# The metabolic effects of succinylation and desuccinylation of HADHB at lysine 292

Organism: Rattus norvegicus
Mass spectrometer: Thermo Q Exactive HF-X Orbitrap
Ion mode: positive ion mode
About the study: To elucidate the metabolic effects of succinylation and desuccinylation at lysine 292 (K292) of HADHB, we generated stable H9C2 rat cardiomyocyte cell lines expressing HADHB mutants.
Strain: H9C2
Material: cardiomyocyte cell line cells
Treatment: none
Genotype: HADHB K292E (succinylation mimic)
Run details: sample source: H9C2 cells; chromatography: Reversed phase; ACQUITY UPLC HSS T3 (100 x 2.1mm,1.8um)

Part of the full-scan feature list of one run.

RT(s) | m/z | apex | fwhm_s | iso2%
150 | 83.0610 | 1.1e8 | 4 | -
152 | 80.0500 | 9.7e6 | 11 | -
154 | 83.0610 | 1.0e8 | 7 | -
158 | 300.2021 | 9.6e6 | 6 | -
158 | 180.1021 | 1.5e7 | 5 | -
159 | 305.1563 | 4.1e7 | 5 | -
161 | 298.0966 | 2.1e8 | 5 | 4
161 | 83.0610 | 1.2e8 | 8 | -
161 | 136.0620 | 3.2e7 | 6 | -
161 | 290.1509 | 5.8e7 | 5 | -
161 | 379.2167 | 2.6e7 | 5 | -
163 | 114.0918 | 3.9e7 | 8 | -
167 | 130.1592 | 4.2e7 | 6 | -
168 | 552.5085 | 1.0e7 | 10 | -
169 | 621.1931 | 5.9e7 | 11 | -
169 | 431.7108 | 1.6e7 | 5 | -
170 | 621.5723 | 6.0e7 | 9 | -
170 | 710.0780 | 4.7e7 | 10 | -
170 | 710.2201 | 3.6e7 | 10 | -
170 | 710.3622 | 2.3e7 | 9 | -
170 | 552.3973 | 1.1e7 | 11 | -
170 | 621.9463 | 1.1e7 | 10 | -
170 | 621.3232 | 7.8e7 | 10 | -
170 | 621.4477 | 7.6e7 | 11 | -
170 | 709.9360 | 4.9e7 | 12 | -
170 | 621.0667 | 2.8e7 | 9 | -
170 | 621.8216 | 2.0e7 | 11 | -
170 | 709.6521 | 1.6e7 | 11 | -
170 | 344.2280 | 1.3e7 | 5 | -
170 | 710.5043 | 1.2e7 | 11 | -
171 | 709.7938 | 3.6e7 | 10 | -
171 | 80.0501 | 1.1e7 | 23 | -
171 | 828.2629 | 9.2e6 | 11 | -
172 | 154.9906 | 1.4e7 | 173 | -
172 | 828.0963 | 9.8e6 | 5 | -
173 | 198.0973 | 4.9e8 | 5 | -
173 | 195.0880 | 2.6e8 | 5 | 6
173 | 431.0269 | 3.9e7 | 5 | -
173 | 538.5311 | 1.6e7 | 5 | -
173 | 538.7797 | 1.5e7 | 5 | -
